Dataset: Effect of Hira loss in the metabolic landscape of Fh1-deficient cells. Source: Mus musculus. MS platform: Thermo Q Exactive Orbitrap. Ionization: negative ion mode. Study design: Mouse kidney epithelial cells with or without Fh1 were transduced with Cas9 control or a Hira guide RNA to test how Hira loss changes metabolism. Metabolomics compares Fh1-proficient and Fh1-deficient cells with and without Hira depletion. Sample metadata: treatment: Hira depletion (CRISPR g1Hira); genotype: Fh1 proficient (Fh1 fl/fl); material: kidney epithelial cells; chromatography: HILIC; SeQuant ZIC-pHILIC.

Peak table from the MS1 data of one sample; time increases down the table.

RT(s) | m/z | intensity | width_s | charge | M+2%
824 | 263.041 | 3.8e5 | 11 | 1 | -
824 | 265.149 | 2.2e5 | 179 | - | -
824 | 189.004 | 1.5e5 | 14 | - | -
825 | 125.900 | 1.2e5 | 18 | - | -
825 | 158.926 | 9.3e4 | 51 | - | -
825 | 461.161 | 8.5e4 | 75 | - | -
825 | 245.031 | 8.4e4 | 12 | - | -
826 | 394.847 | 2.3e5 | 46 | - | -
827 | 236.984 | 2.3e5 | 72 | - | -
827 | 141.003 | 1.0e5 | 173 | - | -
829 | 129.092 | 9.7e5 | 41 | - | -
829 | 116.983 | 1.4e5 | 33 | - | -
829 | 434.865 | 9.1e4 | 100 | - | -
829 | 161.009 | 8.6e4 | 12 | - | -
832 | 111.009 | 5.3e5 | 15 | - | -
832 | 87.009 | 3.6e5 | 23 | - | -
832 | 205.036 | 1.9e5 | 26 | - | -
834 | 422.089 | 1.8e5 | 8 | - | -
835 | 172.993 | 1.1e5 | 179 | - | -
835 | 352.891 | 1.1e5 | 33 | - | -
835 | 279.981 | 1.1e5 | 12 | - | -
837 | 121.030 | 9.2e5 | 118 | - | -
837 | 173.009 | 7.5e5 | 20 | 1 | -
837 | 481.978 | 6.7e5 | 35 | - | -
837 | 191.011 | 1.3e5 | 40 | - | -
838 | 125.900 | 1.0e5 | 12 | - | -
839 | 111.009 | 6.4e5 | 7 | - | -
839 | 191.029 | 1.1e5 | 15 | - | -
840 | 197.895 | 6.8e5 | 44 | - | -
840 | 87.009 | 3.9e5 | 22 | - | -
840 | 198.894 | 1.6e5 | 41 | - | -
840 | 482.980 | 8.4e4 | 40 | - | -
841 | 284.912 | 1.0e5 | 29 | - | -
841 | 202.943 | 8.9e4 | 51 | - | -
842 | 178.885 | 5.9e5 | 44 | - | -
842 | 194.901 | 2.8e5 | 44 | - | -
842 | 248.024 | 1.5e5 | 12 | - | -
842 | 191.013 | 9.4e4 | 13 | - | -
844 | 198.899 | 9.7e4 | 39 | - | -
845 | 84.009 | 8.2e5 | 303 | - | -
845 | 354.839 | 1.5e5 | 44 | - | -
846 | 147.030 | 7.0e5 | 18 | 1 | -
847 | 78.959 | 9.6e5 | 5 | - | -
848 | 144.759 | 1.4e5 | 9 | - | -
848 | 601.011 | 8.9e4 | 7 | - | -
849 | 125.900 | 9.5e4 | 26 | - | -
853 | 129.092 | 8.7e5 | 8 | - | -
853 | 111.009 | 7.5e5 | 14 | - | -
856 | 111.009 | 7.8e5 | 5 | - | -
858 | 78.959 | 9.8e5 | 23 | - | -
858 | 129.092 | 8.9e5 | 12 | - | -
859 | 125.900 | 1.0e5 | 23 | - | -
859 | 332.891 | 9.7e4 | 50 | - | -
860 | 78.919 | 1.8e5 | 81 | - | -
860 | 296.870 | 1.3e5 | 27 | - | -
861 | 78.959 | 9.5e5 | 8 | - | -
863 | 111.009 | 9.3e5 | 6 | - | -
863 | 136.992 | 4.8e5 | 58 | - | -
865 | 87.009 | 4.1e5 | 8 | - | -
866 | 73.029 | 4.2e5 | 34 | - | -
867 | 236.903 | 3.8e5 | 90 | - | -
867 | 392.858 | 1.2e5 | 26 | - | -
867 | 255.913 | 1.2e5 | 67 | - | -
868 | 314.881 | 7.3e5 | 30 | - | -
868 | 352.850 | 2.4e5 | 40 | 1 | -
868 | 275.873 | 1.7e5 | 44 | - | -
869 | 274.873 | 1.0e6 | 47 | - | -
869 | 129.092 | 8.6e5 | 5 | - | -
869 | 374.847 | 1.4e5 | 28 | - | -
869 | 118.918 | 1.2e5 | 144 | - | -
870 | 348.903 | 9.4e4 | 25 | - | -
872 | 219.186 | 8.5e4 | 40 | - | -
873 | 125.900 | 8.8e4 | 14 | - | -
873 | 428.017 | 8.3e4 | 48 | - | -
874 | 174.989 | 7.6e5 | 8 | - | -
877 | 98.967 | 2.0e5 | 134 | - | -
879 | 80.965 | 2.9e5 | 64 | - | -
879 | 521.985 | 2.3e5 | 47 | - | -
879 | 265.058 | 1.3e5 | 14 | - | -
880 | 191.028 | 1.7e5 | 54 | - | -
881 | 87.009 | 4.4e5 | 26 | - | -
881 | 191.011 | 2.0e5 | 26 | - | -
881 | 267.019 | 1.0e5 | 9 | - | -
882 | 198.955 | 9.2e4 | 213 | - | -
883 | 129.092 | 8.9e5 | 14 | - | -
883 | 85.029 | 3.1e5 | 14 | - | -
883 | 191.011 | 1.9e5 | 23 | - | -
884 | 225.008 | 6.8e5 | 9 | 1 | -
884 | 112.012 | 1.1e5 | 109 | - | -
884 | 176.896 | 8.8e4 | 58 | - | -
886 | 210.992 | 1.3e5 | 11 | - | -
887 | 125.900 | 8.6e4 | 15 | - | -
888 | 129.092 | 8.9e5 | 8 | - | -
888 | 358.902 | 4.4e5 | 15 | - | -
888 | 338.989 | 3.8e5 | 88 | - | -
888 | 85.029 | 2.9e5 | 6 | - | -
888 | 216.929 | 2.8e5 | 168 | - | -
888 | 209.009 | 2.2e5 | 9 | - | -
889 | 336.888 | 1.3e5 | 84 | - | -
889 | 237.008 | 1.0e5 | 8 | - | -
890 | 94.993 | 2.2e5 | 72 | - | -
890 | 143.916 | 1.3e5 | 144 | - | -
891 | 78.959 | 7.4e5 | 8 | - | -
891 | 195.906 | 4.8e5 | 133 | - | -
891 | 272.884 | 4.7e5 | 120 | - | -
891 | 253.003 | 1.5e5 | 8 | - | -
893 | 175.025 | 8.8e4 | 15 | - | -
894 | 192.912 | 1.8e5 | 130 | - | -
894 | 273.884 | 1.1e5 | 85 | - | -
895 | 93.035 | 1.1e6 | 15 | - | -
896 | 129.092 | 8.8e5 | 9 | - | -
896 | 78.959 | 7.8e5 | 5 | - | -
896 | 196.904 | 1.2e5 | 26 | - | -
897 | 219.187 | 9.0e4 | 33 | - | -
898 | 87.009 | 4.2e5 | 5 | - | -
900 | 191.011 | 2.0e5 | 19 | - | -
901 | 131.083 | 5.9e5 | 14 | - | -
901 | 293.064 | 1.2e5 | 14 | - | -
901 | 195.087 | 1.2e5 | 13 | - | -
902 | 85.029 | 3.2e5 | 14 | - | -
902 | 271.082 | 2.1e5 | 14 | - | -
904 | 116.929 | 1.0e6 | 76 | - | -
904 | 191.029 | 2.2e5 | 97 | - | -
904 | 151.040 | 1.4e5 | 266 | - | -
904 | 174.102 | 8.8e4 | 13 | - | -
907 | 129.092 | 9.0e5 | 8 | - | -
907 | 241.003 | 2.2e5 | 11 | - | -
908 | 253.003 | 1.2e5 | 11 | - | -
908 | 235.914 | 8.4e4 | 71 | - | -
910 | 114.933 | 2.8e5 | 8 | - | -
911 | 268.998 | 1.6e5 | 11 | - | -
911 | 125.900 | 1.0e5 | 21 | - | -
912 | 93.035 | 1.0e6 | 18 | - | -
912 | 136.992 | 4.7e5 | 74 | - | -
912 | 156.013 | 2.7e5 | 278 | - | -
914 | 191.011 | 1.9e5 | 35 | - | -
915 | 80.965 | 2.6e5 | 7 | - | -
916 | 374.847 | 8.7e4 | 35 | - | -
916 | 270.926 | 8.4e4 | 65 | - | -
917 | 125.900 | 1.2e5 | 13 | - | -
918 | 426.891 | 9.6e4 | 43 | - | -
921 | 152.987 | 5.4e5 | 9 | - | -
921 | 80.965 | 2.8e5 | 7 | - | -
923 | 129.092 | 8.9e5 | 19 | - | -
924 | 175.947 | 1.1e5 | 65 | - | -
925 | 76.970 | 2.3e5 | 47 | - | -
925 | 254.982 | 1.9e5 | 12 | - | -
925 | 212.971 | 1.3e5 | 11 | - | -
926 | 87.009 | 4.4e5 | 8 | - | -
926 | 80.917 | 3.0e5 | 69 | - | -
926 | 125.025 | 1.0e5 | 274 | - | -
926 | 226.987 | 9.5e4 | 13 | - | -
930 | 313.891 | 1.0e5 | 70 | - | -
931 | 87.045 | 9.2e5 | 362 | - | -
931 | 193.024 | 4.3e5 | 120 | - | -
931 | 294.881 | 1.2e5 | 33 | - | -
931 | 194.902 | 1.0e5 | 26 | - | -
931 | 125.900 | 9.4e4 | 12 | - | -
932 | 191.012 | 2.3e5 | 37 | - | -
932 | 372.972 | 1.3e5 | 50 | - | -
932 | 93.001 | 9.6e4 | 274 | - | -
932 | 331.902 | 8.8e4 | 70 | - | -
933 | 408.880 | 1.1e5 | 85 | - | -
935 | 222.992 | 1.9e5 | 9 | - | -
936 | 116.929 | 1.1e6 | 34 | - | -
936 | 129.092 | 8.5e5 | 11 | - | -
937 | 294.994 | 2.8e5 | 103 | - | -
937 | 390.951 | 8.7e4 | 44 | - | -
938 | 80.917 | 3.1e5 | 13 | - | -
938 | 390.869 | 1.4e5 | 79 | - | -
939 | 94.993 | 2.8e5 | 47 | - | -
943 | 312.892 | 6.5e5 | 95 | - | -
943 | 254.982 | 5.3e5 | 9 | - | -
943 | 330.902 | 5.2e5 | 96 | - | -
943 | 348.913 | 2.0e5 | 76 | 1 | -
943 | 253.924 | 1.3e5 | 100 | - | -
943 | 155.002 | 9.5e4 | 60 | - | -
943 | 125.900 | 9.4e4 | 6 | - | -
944 | 234.914 | 7.4e5 | 99 | - | -
945 | 219.186 | 8.2e4 | 25 | - | -
947 | 87.009 | 4.1e5 | 14 | - | -
949 | 254.921 | 9.2e4 | 77 | - | -
950 | 116.929 | 1.1e6 | 20 | - | -
950 | 83.014 | 8.7e4 | 81 | - | -
953 | 85.029 | 2.9e5 | 13 | - | -
954 | 93.035 | 1.0e6 | 15 | - | -
954 | 117.929 | 1.3e5 | 145 | - | -
954 | 250.003 | 1.1e5 | 9 | - | -
954 | 82.030 | 8.4e4 | 189 | - | -
956 | 121.030 | 8.6e5 | 81 | - | -
956 | 73.029 | 4.4e5 | 89 | - | -
958 | 312.973 | 1.5e5 | 65 | - | -
958 | 330.862 | 1.2e5 | 46 | - | -
958 | 286.014 | 9.2e4 | 85 | - | -
959 | 129.092 | 8.7e5 | 20 | - | -
961 | 87.009 | 4.3e5 | 11 | - | -
961 | 212.971 | 1.6e5 | 18 | - | -
961 | 282.099 | 1.1e5 | 100 | - | -
961 | 125.900 | 9.0e4 | 23 | - | -
963 | 157.051 | 4.7e5 | 279 | - | -
